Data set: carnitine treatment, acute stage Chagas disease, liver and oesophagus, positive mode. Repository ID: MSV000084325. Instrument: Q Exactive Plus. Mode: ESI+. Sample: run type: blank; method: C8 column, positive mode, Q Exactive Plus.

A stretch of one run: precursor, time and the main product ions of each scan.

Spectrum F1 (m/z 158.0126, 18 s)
masses: [56.9429, 56.9655, 69.0704, 72.9376, 78.9974, 84.9601, 90.9480, 97.0078, 102.9705, 106.9921, 111.9684, 112.0759, 113.9637, 116.9663, 125.0025, 130.9818, 131.9740, 144.9972]
heights: [7, 5, 4, 12, 6, 100, 5, 12, 13, 13, 4, 4, 35, 5, 18, 8, 8, 4]

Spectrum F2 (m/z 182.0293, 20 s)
masses: [56.9429, 72.9376, 80.9455, 90.9479, 97.9690, 98.9559, 111.9686, 113.9638, 116.9662, 130.9818, 131.9741, 141.9584, 144.9973, 156.9971, 158.0166, 159.0128, 159.9690, 160.0133]
heights: [16, 22, 9, 7, 4, 4, 5, 100, 12, 16, 18, 24, 9, 5, 6, 64, 14, 6]

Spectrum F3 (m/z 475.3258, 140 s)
masses: [65.9087, 72.0815, 84.0450, 86.0967, 87.0444, 89.0600, 104.0660, 113.0511, 120.0808, 129.1518, 140.0677, 167.0177, 176.8323, 177.1113, 437.1416, 475.3250]
heights: [3, 3, 3, 5, 4, 8, 3, 3, 3, 3, 3, 3, 3, 4, 3, 100]

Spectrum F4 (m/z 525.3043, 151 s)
masses: [81.0702, 104.1448, 111.0809, 116.0711, 127.0541, 141.9173, 415.2213, 445.8312, 525.3024]
heights: [3, 2, 2, 2, 2, 2, 2, 2, 100]

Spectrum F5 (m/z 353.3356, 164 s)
masses: [85.0288, 86.0320, 285.2052, 353.3349]
heights: [100, 4, 5, 48]

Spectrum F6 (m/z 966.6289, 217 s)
masses: [161.0957, 163.1115, 188.0829, 203.1064, 219.1739, 259.1686, 260.1720]
heights: [4, 6, 8, 22, 10, 100, 13]

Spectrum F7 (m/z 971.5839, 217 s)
masses: [203.1428, 219.1741, 259.1685, 260.1723, 301.1762, 333.1675, 369.2029, 413.2278, 459.2360, 677.3946, 694.3781, 733.4279, 734.4351, 897.5123, 938.5834, 939.5878, 940.5920, 971.5818]
heights: [15, 43, 10, 8, 15, 10, 23, 6, 10, 12, 7, 7, 9, 6, 58, 31, 6, 100]

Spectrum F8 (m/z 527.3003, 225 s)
masses: [83.0496, 107.0494, 147.0803, 149.0596, 163.1115, 164.1149, 527.2997]
heights: [13, 4, 17, 10, 100, 10, 36]

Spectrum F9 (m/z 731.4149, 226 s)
masses: [91.0546, 107.0494, 147.0803, 149.0595, 163.1116, 164.1150, 205.1219, 731.4127]
heights: [3, 4, 26, 9, 100, 11, 5, 11]

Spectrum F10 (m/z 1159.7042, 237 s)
masses: [107.0494, 163.1119, 165.0546, 179.1059, 203.1427, 219.1739, 220.1773, 221.1170, 1130.6963, 1131.7040, 1157.6914, 1159.7018]
heights: [2, 3, 3, 5, 15, 67, 12, 3, 7, 2, 24, 100]

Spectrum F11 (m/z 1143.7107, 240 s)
masses: [107.0493, 147.0802, 163.1114, 164.1149, 203.1426, 219.1738, 220.1772, 865.5200, 1143.7084]
heights: [2, 2, 11, 3, 14, 68, 10, 3, 100]

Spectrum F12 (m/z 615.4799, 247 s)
masses: [57.0706, 177.0880, 179.1040, 193.1194, 254.9984, 309.2022, 337.2340, 469.3472, 470.3526, 497.3798]
heights: [11, 100, 8, 56, 8, 9, 17, 18, 5, 5]

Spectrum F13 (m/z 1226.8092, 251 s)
masses: [161.0958, 163.1114, 188.0828, 203.1063, 203.1421, 217.1582, 219.1738, 259.1685, 260.1717]
heights: [5, 6, 10, 24, 4, 4, 17, 100, 14]

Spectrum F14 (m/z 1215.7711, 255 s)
masses: [203.1429, 204.1465, 219.1740, 220.1771, 259.1686, 260.1714, 301.1772, 315.1565, 369.2028, 427.2464, 631.3969, 733.4260, 921.5709, 922.5885, 937.5743, 938.5820, 1213.7540, 1215.7651]
heights: [16, 3, 68, 12, 8, 5, 3, 3, 7, 3, 4, 3, 5, 4, 7, 3, 40, 100]

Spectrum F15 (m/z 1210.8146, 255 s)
masses: [107.0493, 161.0957, 163.1115, 188.0829, 203.1064, 203.1427, 219.1739, 220.1776, 237.1117, 259.1686, 260.1720]
heights: [6, 4, 14, 9, 20, 4, 25, 5, 4, 100, 14]

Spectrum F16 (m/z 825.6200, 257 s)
masses: [71.0862, 159.0800, 215.1432, 233.1533, 242.1532, 260.1638, 261.1439, 270.1479, 288.1588, 306.1694, 316.1533, 332.1487, 334.1637, 335.1673, 350.1583, 352.1743, 353.1778, 464.2993]
heights: [6, 7, 6, 6, 21, 27, 5, 16, 25, 18, 10, 6, 75, 11, 7, 100, 15, 12]

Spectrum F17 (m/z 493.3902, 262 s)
masses: [269.1351, 270.1382, 381.2605, 382.2613, 493.3853]
heights: [4, 1, 11, 2, 100]

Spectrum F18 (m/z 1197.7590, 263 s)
masses: [121.1012, 175.1116, 188.0829, 203.1064, 203.1427, 204.1099, 219.1739, 220.1774, 259.1685, 260.1719, 261.1755, 919.5670, 920.5689, 921.5823, 1197.7567]
heights: [2, 2, 10, 20, 15, 3, 51, 6, 53, 12, 3, 5, 3, 2, 100]

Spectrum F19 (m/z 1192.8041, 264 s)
masses: [188.0829, 203.1063, 259.1685, 260.1718]
heights: [10, 23, 100, 13]

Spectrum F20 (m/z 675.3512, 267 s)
masses: [83.0497, 107.0493, 147.0803, 149.0595, 163.1115, 164.1149, 177.0879, 193.1196, 205.1216, 675.3512]
heights: [4, 40, 23, 10, 100, 10, 7, 4, 4, 16]

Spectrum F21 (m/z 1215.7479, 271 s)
masses: [163.1115, 203.1429, 219.1738, 392.2219, 438.2292, 1156.7404, 1157.7047, 1158.6823, 1159.7029, 1160.7134, 1213.7393, 1215.7480]
heights: [1, 2, 6, 1, 1, 1, 1, 1, 3, 3, 3, 100]

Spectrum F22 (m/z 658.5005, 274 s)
masses: [93.0697, 94.8686, 227.0913, 345.7743, 434.2488, 484.4318, 542.6203, 546.3783, 591.5851, 655.1918, 658.4990]
heights: [3, 4, 5, 4, 19, 4, 4, 6, 4, 4, 100]

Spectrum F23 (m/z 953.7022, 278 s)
masses: [107.0494, 163.1112, 268.1686, 286.1794, 296.1641, 314.1744, 324.1598, 332.1850, 342.1689, 360.1797, 370.1635, 388.1737, 404.1691, 406.1850, 407.1877, 462.2468, 463.2500, 480.2570]
heights: [10, 7, 12, 8, 20, 25, 10, 8, 19, 9, 9, 15, 5, 100, 22, 21, 5, 15]

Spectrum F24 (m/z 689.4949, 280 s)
masses: [73.0474, 91.0577, 225.0422, 240.9828, 254.9614, 254.9994, 256.9791, 268.9774, 270.9942, 299.0606, 353.1195, 355.0676, 357.0662, 465.2433, 466.2466, 577.3684, 578.3735, 689.4938]
heights: [2, 6, 4, 7, 8, 6, 3, 4, 2, 2, 7, 2, 2, 16, 3, 10, 4, 100]

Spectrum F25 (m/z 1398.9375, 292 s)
masses: [107.0493, 147.0803, 149.0595, 163.1114, 203.1427, 205.1219, 219.1739, 220.1770, 823.4014, 879.4639, 935.5281, 989.4639, 991.5939, 992.5973, 1045.5315, 1047.6625, 1101.5916, 1103.7217]
heights: [16, 8, 8, 47, 19, 15, 100, 11, 6, 9, 12, 10, 11, 6, 10, 8, 7, 7]

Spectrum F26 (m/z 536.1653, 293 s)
masses: [73.0473, 91.0577, 114.0735, 149.0448, 167.0551, 225.0427, 239.0943, 266.9987, 281.0503, 283.0290, 299.0606, 300.0614, 301.0589, 344.9744, 345.9754, 359.0283, 415.0345, 503.1075]
heights: [29, 47, 11, 24, 51, 12, 8, 12, 14, 19, 100, 24, 6, 17, 6, 7, 13, 8]

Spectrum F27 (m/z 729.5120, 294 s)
masses: [57.0706, 60.0816, 70.9963, 70.9998, 95.0863, 107.0498, 117.1161, 336.0251, 451.9005, 729.5067]
heights: [6, 10, 9, 10, 6, 9, 6, 7, 7, 100]

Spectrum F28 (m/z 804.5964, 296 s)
masses: [57.0708, 86.0969, 184.0733, 185.0774, 244.1321, 362.1942, 380.2030, 408.2006, 409.1848, 474.3191, 492.3284, 493.3291, 520.3237, 521.3080, 580.3480, 604.4541, 692.4662, 804.5905]
heights: [5, 8, 38, 5, 6, 6, 16, 5, 6, 20, 41, 7, 8, 5, 5, 29, 5, 100]

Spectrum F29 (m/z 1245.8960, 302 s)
masses: [134.1470, 163.1120, 198.1683, 199.0054, 219.1748, 227.1444, 229.0022, 230.0023, 240.9827, 311.2024, 517.3932, 518.3952, 519.3987, 738.6167, 847.1923, 1003.5806, 1245.8977]
heights: [1, 2, 1, 1, 5, 1, 4, 1, 1, 4, 2, 4, 4, 1, 1, 1, 100]

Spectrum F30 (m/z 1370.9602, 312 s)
masses: [251.0461, 327.0769, 328.0805, 383.1394, 384.1436, 439.2019, 440.2056, 495.2646, 496.2682, 551.3273, 552.3309, 607.3901, 608.3941, 663.4518, 664.4552, 665.4592, 708.5092, 709.5120]
heights: [7, 65, 12, 29, 7, 53, 15, 91, 26, 14, 6, 32, 12, 100, 49, 7, 18, 5]

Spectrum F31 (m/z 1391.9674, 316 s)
masses: [685.4330, 686.4377, 729.5107, 730.5131, 731.5124]
heights: [13, 5, 100, 43, 7]

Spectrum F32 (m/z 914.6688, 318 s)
masses: [173.0958, 201.0903, 219.1015, 247.0959, 265.1062, 275.0910, 293.1013, 309.0956, 311.1116, 312.1147, 329.1217, 391.2807, 441.2468, 560.2816, 578.2903, 690.4161, 802.5412, 914.6643]
heights: [9, 12, 18, 20, 12, 11, 16, 12, 100, 9, 10, 18, 10, 11, 12, 14, 10, 98]

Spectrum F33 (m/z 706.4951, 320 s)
masses: [57.0706, 147.1165, 251.0461, 327.0771, 328.0802, 383.1398, 384.1420, 439.2025, 440.2052, 495.2647, 496.2677, 551.3276, 552.3308, 607.3906, 608.3942, 609.3951, 663.4520, 664.4562]
heights: [48, 4, 14, 100, 16, 51, 9, 94, 21, 78, 18, 33, 10, 71, 22, 3, 70, 24]

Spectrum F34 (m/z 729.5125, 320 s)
masses: [69.0453, 687.4398, 729.5084]
heights: [100, 14, 48]

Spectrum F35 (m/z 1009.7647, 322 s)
masses: [159.0798, 268.1697, 278.1536, 286.1781, 296.1642, 314.1743, 324.1584, 332.1845, 342.1689, 343.1710, 360.1794, 370.1646, 388.1743, 404.1678, 406.1848, 407.1884, 424.1965, 536.3210]
heights: [3, 7, 4, 6, 16, 20, 9, 9, 13, 4, 7, 7, 12, 5, 100, 21, 12, 7]

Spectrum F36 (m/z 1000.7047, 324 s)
masses: [73.0473, 91.0579, 94.8648, 114.0738, 177.1993, 179.0685, 225.0427, 277.8091, 342.1693, 392.1692, 701.4236, 934.3821, 1000.7020]
heights: [6, 5, 3, 5, 4, 4, 3, 4, 7, 14, 4, 4, 100]

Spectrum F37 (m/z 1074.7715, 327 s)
masses: [85.0763, 91.0577, 114.8692, 151.8107, 167.0565, 285.0100, 293.3569, 299.0601, 355.0688, 443.2551, 468.9237, 776.5547, 1074.7681]
heights: [1, 1, 1, 1, 1, 1, 1, 1, 1, 1, 1, 1, 100]

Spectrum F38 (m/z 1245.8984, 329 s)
masses: [88.0952, 90.9768, 229.0011, 598.1816, 670.3257, 974.0142, 1245.8970]
heights: [1, 1, 1, 1, 1, 1, 100]

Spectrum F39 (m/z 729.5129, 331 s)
masses: [64.9781, 66.9546, 90.9770, 168.0037, 184.8887, 223.8921, 252.8752, 320.8625, 355.4091, 378.1632, 456.8379, 485.9893, 530.1324, 609.8013, 651.4050, 729.5105]
heights: [3, 2, 9, 3, 30, 2, 12, 3, 2, 3, 9, 3, 2, 3, 3, 100]

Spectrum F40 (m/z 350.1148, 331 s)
masses: [62.9298, 121.9661, 144.9821, 145.9659, 186.9925, 210.0080, 227.0355, 228.0187, 229.0137, 230.0159, 251.0345, 268.0611, 269.0642, 270.0595, 309.0874, 310.0909, 311.0854, 350.1170]
heights: [5, 15, 9, 5, 12, 9, 13, 15, 18, 6, 8, 100, 13, 28, 52, 8, 16, 11]

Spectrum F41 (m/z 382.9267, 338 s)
masses: [51.9407, 57.0708, 90.9770, 145.0424, 171.0627, 218.8679, 219.8707, 220.8846, 241.8831, 258.8623, 276.8704, 308.8992, 309.8984, 336.8938, 337.8943, 340.8626, 359.9115, 381.2608]
heights: [11, 6, 25, 7, 11, 90, 8, 6, 6, 10, 7, 24, 8, 92, 24, 6, 7, 100]

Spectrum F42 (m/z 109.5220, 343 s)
masses: [72.9376, 77.9991, 86.0068, 87.0043, 88.0046, 96.0094, 97.0097, 98.0137]
heights: [4, 14, 6, 100, 59, 10, 33, 4]

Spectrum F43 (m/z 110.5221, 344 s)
masses: [72.9377, 77.9993, 86.0067, 87.0044, 88.0046, 89.0023, 96.0095, 97.0097, 98.0075, 98.0135]
heights: [5, 14, 4, 100, 74, 21, 13, 38, 13, 3]

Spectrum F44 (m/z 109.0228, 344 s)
masses: [77.9992, 86.0068, 87.0044, 88.0045, 96.0096, 97.0098, 98.0138, 99.0135]
heights: [14, 5, 100, 20, 12, 11, 4, 3]

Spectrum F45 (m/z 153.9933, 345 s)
masses: [70.9423, 71.9408, 72.9376, 88.0046, 89.0022, 90.0008, 90.9481, 97.0098, 98.0076, 100.0143, 111.0203, 112.0181, 112.9668, 113.9637, 115.9641, 117.9596, 131.9742, 133.9748]
heights: [5, 7, 70, 33, 25, 5, 11, 19, 10, 7, 17, 15, 8, 100, 13, 7, 19, 6]

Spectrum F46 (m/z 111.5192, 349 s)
masses: [77.9992, 87.0044, 88.0046, 89.0023, 96.0096, 97.0098, 98.0075]
heights: [13, 100, 63, 26, 11, 41, 17]

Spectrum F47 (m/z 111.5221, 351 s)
masses: [72.9376, 77.9992, 87.0044, 88.0046, 89.0022, 96.0094, 97.0098, 98.0075, 110.0201]
heights: [3, 11, 100, 43, 14, 10, 22, 10, 4]

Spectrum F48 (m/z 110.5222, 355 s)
masses: [72.9375, 77.9992, 86.0067, 87.0044, 88.0046, 89.0023, 96.0096, 97.0098, 98.0075, 99.0138]
heights: [4, 10, 7, 100, 29, 11, 12, 20, 7, 3]

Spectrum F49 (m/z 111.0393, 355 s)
masses: [77.9991, 87.0044, 88.0046, 89.0023, 96.0096, 97.0099, 98.0076]
heights: [12, 100, 33, 11, 13, 17, 9]

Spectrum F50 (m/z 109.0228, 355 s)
masses: [77.9992, 86.0067, 87.0044, 88.0045, 96.0096, 97.0098]
heights: [12, 6, 100, 9, 14, 5]

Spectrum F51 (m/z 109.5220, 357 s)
masses: [77.9992, 86.0068, 87.0044, 88.0045, 96.0096, 97.0098]
heights: [11, 6, 100, 28, 12, 15]

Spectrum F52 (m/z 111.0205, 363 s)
masses: [72.9376, 77.9992, 87.0044, 88.0045, 89.0024, 96.0096, 97.0098]
heights: [3, 11, 100, 9, 3, 11, 5]

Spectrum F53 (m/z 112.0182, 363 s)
masses: [70.0293, 72.9376, 77.9992, 87.0044, 88.0046, 89.0022, 90.9479, 96.0095, 97.0098, 98.0075, 99.0137]
heights: [4, 14, 15, 100, 22, 7, 4, 16, 11, 4, 3]

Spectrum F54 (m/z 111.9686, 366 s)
masses: [72.9376, 77.9991, 87.0044, 88.0044, 89.0023, 90.9480, 96.0095, 97.0097]
heights: [9, 8, 100, 7, 4, 3, 11, 5]

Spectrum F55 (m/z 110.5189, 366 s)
masses: [77.9992, 86.0068, 87.0044, 88.0045, 96.0096, 97.0097]
heights: [12, 6, 100, 6, 12, 3]

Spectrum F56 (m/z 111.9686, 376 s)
masses: [72.9375, 77.9991, 87.0044, 88.0045, 89.0023, 90.9481, 96.0096, 97.0097]
heights: [9, 11, 100, 14, 8, 3, 11, 10]

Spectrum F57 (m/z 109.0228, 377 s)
masses: [77.9992, 86.0067, 87.0044, 88.0044, 96.0096]
heights: [11, 6, 100, 4, 12]

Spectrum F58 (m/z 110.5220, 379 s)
masses: [72.9376, 77.9992, 86.0067, 87.0044, 88.0045, 89.0021, 96.0096, 97.0097]
heights: [4, 11, 6, 100, 12, 4, 12, 7]

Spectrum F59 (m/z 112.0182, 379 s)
masses: [70.0292, 72.9377, 77.9993, 87.0044, 88.0046, 89.0023, 90.9480, 96.0092, 97.0098, 98.0075]
heights: [5, 23, 9, 100, 32, 14, 8, 14, 20, 8]

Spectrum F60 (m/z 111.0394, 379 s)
masses: [77.9992, 87.0044, 88.0045, 89.0023, 96.0095, 97.0098, 98.0075]
heights: [11, 100, 13, 4, 13, 7, 4]

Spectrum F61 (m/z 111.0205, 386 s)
masses: [77.9992, 87.0044, 88.0045, 89.0023, 96.0095, 97.0097, 98.0074]
heights: [11, 100, 21, 10, 14, 13, 5]

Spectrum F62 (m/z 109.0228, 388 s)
masses: [72.9375, 77.9992, 86.0067, 87.0044, 88.0046, 96.0096, 97.0097]
heights: [3, 12, 4, 100, 9, 15, 5]
